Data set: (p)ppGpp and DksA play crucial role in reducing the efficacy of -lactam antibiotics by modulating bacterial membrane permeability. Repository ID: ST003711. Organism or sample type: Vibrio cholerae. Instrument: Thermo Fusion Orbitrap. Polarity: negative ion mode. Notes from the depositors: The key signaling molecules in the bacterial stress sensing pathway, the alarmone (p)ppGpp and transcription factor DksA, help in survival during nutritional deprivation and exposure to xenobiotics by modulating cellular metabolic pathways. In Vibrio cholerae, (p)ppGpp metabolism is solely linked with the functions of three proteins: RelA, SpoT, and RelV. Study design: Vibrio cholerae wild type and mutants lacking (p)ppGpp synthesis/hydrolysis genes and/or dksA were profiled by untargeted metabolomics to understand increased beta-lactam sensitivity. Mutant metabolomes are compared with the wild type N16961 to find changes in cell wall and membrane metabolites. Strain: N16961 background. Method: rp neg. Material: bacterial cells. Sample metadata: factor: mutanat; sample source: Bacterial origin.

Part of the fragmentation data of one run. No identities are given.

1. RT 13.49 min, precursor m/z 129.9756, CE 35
   Product m/z          Abund
       61.9881            999

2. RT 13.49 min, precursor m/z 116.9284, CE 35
   Product m/z          Abund
       54.1220             44
       63.4446             44
       63.8630             47
       66.6741             43
       69.3598             52
       73.0290            193
       83.6128             44
       99.6209             53
       99.9255            999
      101.7532             48
      114.4293             55
      116.9283            654

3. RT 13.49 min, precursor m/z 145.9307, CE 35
   Product m/z          Abund
       51.1453            279
       51.3635            278
       58.3312            451
       61.9879            999
       69.4874            311
       69.7346            288
       80.5845            320
      104.9165            329
      141.3507            355

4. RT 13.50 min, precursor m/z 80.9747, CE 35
   Product m/z          Abund
       54.0538            766
       55.0283            887
       58.9237            794
       59.0042            754
       63.9739            792
       68.9371            919
       70.8943            894
       71.9171            864
       72.8763            999
       72.9231            754
       74.0352            825
       75.9944            853

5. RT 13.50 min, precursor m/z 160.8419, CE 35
   Product m/z          Abund
       66.9767            489
      104.9856            655
      157.1043            496
      160.8416            999

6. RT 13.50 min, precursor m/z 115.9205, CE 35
   Product m/z          Abund
       51.3378            999
       53.3675            754
       58.7014            802
       67.4623            718
       69.1371            839
       80.2279            862
       84.7987            833
       94.3282            756
       94.9079            950
      100.2430            946

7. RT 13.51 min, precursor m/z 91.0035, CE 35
   Product m/z          Abund
       51.2359            961
       54.8825            958
       65.2195            921
       80.8795            999
       82.4630            986

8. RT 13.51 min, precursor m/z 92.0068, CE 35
   Product m/z          Abund
       50.3767            831
       62.9709            993
       65.9806            847
       72.1765            893
       73.9765            879
       83.8468            999
       89.8133            958

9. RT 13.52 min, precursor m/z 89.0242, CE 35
   Product m/z          Abund
       51.7114            173
       66.6080            174
       89.0241            999

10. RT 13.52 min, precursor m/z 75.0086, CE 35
   Product m/z          Abund
       51.0187            147
       55.7574            148
       59.0159            163
       63.1961            153
       65.5203            166
       75.0084            999

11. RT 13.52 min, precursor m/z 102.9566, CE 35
   Product m/z          Abund
       50.0224            838
       62.2998            881
       65.0326            999
       73.5642            768
       83.3120            812
       91.3315            775
       97.6076            860

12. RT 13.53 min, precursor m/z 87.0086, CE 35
   Product m/z          Abund
       52.8067            978
       53.5084            872
       66.2116            999
       71.4495            784
       74.7678            832

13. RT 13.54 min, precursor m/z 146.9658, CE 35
   Product m/z          Abund
       61.9881            999

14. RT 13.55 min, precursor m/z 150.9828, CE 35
   Product m/z          Abund
       63.0028            805
       64.9704            460
       66.0835            478
       93.0080            484
      106.9926            999
      113.0053            519
      119.1417            553
      143.0874            476

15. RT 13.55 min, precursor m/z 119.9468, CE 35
   Product m/z          Abund
       50.3241             81
       52.3097             77
       59.7554             77
       61.9880            999
       63.3720             83
       66.7981            101
       74.9987             81
      104.4162             93
      109.4357            104

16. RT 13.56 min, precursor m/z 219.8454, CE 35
   Product m/z          Abund
       77.0708            533
      129.8667            999
      188.2382            624
      215.9539            593

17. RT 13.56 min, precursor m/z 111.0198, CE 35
   Product m/z          Abund
       50.4313            683
       50.6469            608
       56.4770            617
       58.1382            549
       65.4505            603
       78.9586            999
       80.2953            568
       83.7550            631
      105.3897            552
      111.0195            925

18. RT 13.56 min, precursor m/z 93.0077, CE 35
   Product m/z          Abund
       51.3652            792
       52.0978            713
       56.2192            909
       56.8616            999
       60.6723            893
       61.7764            787
       72.8119            776
       79.3782            813
       81.0348            807
       83.9614            721
       87.3657            748

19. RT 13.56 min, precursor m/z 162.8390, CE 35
   Product m/z          Abund
       55.7841            485
       65.9409            538
       96.4810            469
      115.4441            519
      150.5021            558
      153.0595            479
      162.8386            999

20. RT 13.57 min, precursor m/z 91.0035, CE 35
   Product m/z          Abund
       52.1535            945
       68.5116            999
       84.5130            979

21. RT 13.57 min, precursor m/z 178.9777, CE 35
   Product m/z          Abund
       60.0474             36
       70.0036             32
       90.9978            999
       94.9927             64
      126.8560             33
      134.9876            979
      178.9771             90

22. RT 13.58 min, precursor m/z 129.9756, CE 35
   Product m/z          Abund
       61.9881            999

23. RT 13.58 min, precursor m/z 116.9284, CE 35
   Product m/z          Abund
       51.8542             51
       59.4288             53
       63.2523             54
       63.8430             52
       72.1148             54
       72.7716             55
       73.0290            146
       90.8407             54
       93.4998             51
       99.9255            999
      116.9283            711

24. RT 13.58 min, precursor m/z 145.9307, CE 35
   Product m/z          Abund
       54.7919            318
       56.8173            337
       60.9060            290
       61.9879            999
       68.6077            348
       78.6965            304
       88.5335            331
      109.8670            304
      117.4449            371
      118.5272            342

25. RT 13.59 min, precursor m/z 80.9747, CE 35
   Product m/z          Abund
       51.9320            795
       52.6000            777
       59.5481            890
       63.3898            999
       76.6591            840

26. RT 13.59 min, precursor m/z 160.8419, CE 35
   Product m/z          Abund
       74.0937            585
       84.8877            564
       86.0543            592
      125.1219            642
      132.9810            993
      148.8379            574
      160.8422            999

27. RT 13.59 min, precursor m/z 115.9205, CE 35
   Product m/z          Abund
       51.4089            843
       73.7008            982
       74.0243            999
       97.8670            782
       99.5342            925
      109.9281            797

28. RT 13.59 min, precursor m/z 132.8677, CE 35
   Product m/z          Abund
       52.1687            427
       53.4796            391
       55.0750            385
       55.7509            542
       61.4057            491
       67.8557            426
       86.4564            396
       88.2296            356
      106.6844            468
      110.2648            415
      118.2743            406
      132.8673            999

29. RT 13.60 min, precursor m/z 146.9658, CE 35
   Product m/z          Abund
       61.9881            999

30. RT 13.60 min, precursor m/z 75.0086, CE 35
   Product m/z          Abund
       52.2123            173
       53.3090            183
       63.4620            166
       65.1770            182
       67.4317            167
       75.0085            999

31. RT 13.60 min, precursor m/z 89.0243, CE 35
   Product m/z          Abund
       71.9495            214
       78.9263            164
       84.0239            188
       89.0241            999

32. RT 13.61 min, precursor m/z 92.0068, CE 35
   Product m/z          Abund
       50.0149            899
       52.5558            736
       55.2166            988
       56.9512            712
       57.4939            796
       57.6213            768
       61.1627            808
       63.1964            730
       76.2920            999
       79.6274            703
       87.1412            935

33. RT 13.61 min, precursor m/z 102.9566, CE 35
   Product m/z          Abund
       54.7553            956
       57.9289            850
       61.5936            999
       64.0181            962
       68.2193            967
       68.3739            813
       69.2710            948
       80.1964            942

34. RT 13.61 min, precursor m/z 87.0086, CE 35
   Product m/z          Abund
       51.8857            892
       55.7294            999
       77.9611            915

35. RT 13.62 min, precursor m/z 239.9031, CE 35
   Product m/z          Abund
       55.7586            337
       60.3861            280
       84.4495            303
       94.8239            318
      121.1322            319
      121.3399            299
      122.4678            333
      136.1623            290
      173.5550            999
      225.0310            342

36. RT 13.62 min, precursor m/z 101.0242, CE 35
   Product m/z          Abund
       65.6611            962
       68.1040            988
       72.2783            950
       72.9067            980
       78.9040            926
       84.6746            937
       98.4025            999

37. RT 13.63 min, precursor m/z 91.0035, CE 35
   Product m/z          Abund
       56.7841            846
       57.4322            998
       59.8768            856
       63.0242            829
       63.5476            824
       63.9450            999
       72.4829            920
       83.5123            871

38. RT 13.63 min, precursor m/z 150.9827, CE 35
   Product m/z          Abund
       50.7127            456
       52.9614            559
       53.4012            500
       54.6160            495
       55.6872            576
       63.0028            999
       64.4592            535
       66.2079            507
       93.6426            490
       99.2122            526
      100.3141            451
      101.4573            460
      106.9929            997
      129.3693            584

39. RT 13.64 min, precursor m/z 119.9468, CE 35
   Product m/z          Abund
       58.0540             72
       60.6256             76
       61.9881            999
       62.6750             73
       67.2361             83
       72.6558             73

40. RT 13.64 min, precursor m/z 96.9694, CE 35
   Product m/z          Abund
       62.5273             86
       75.6407             62
       78.9587            999
       79.9571            868
       84.5103             69
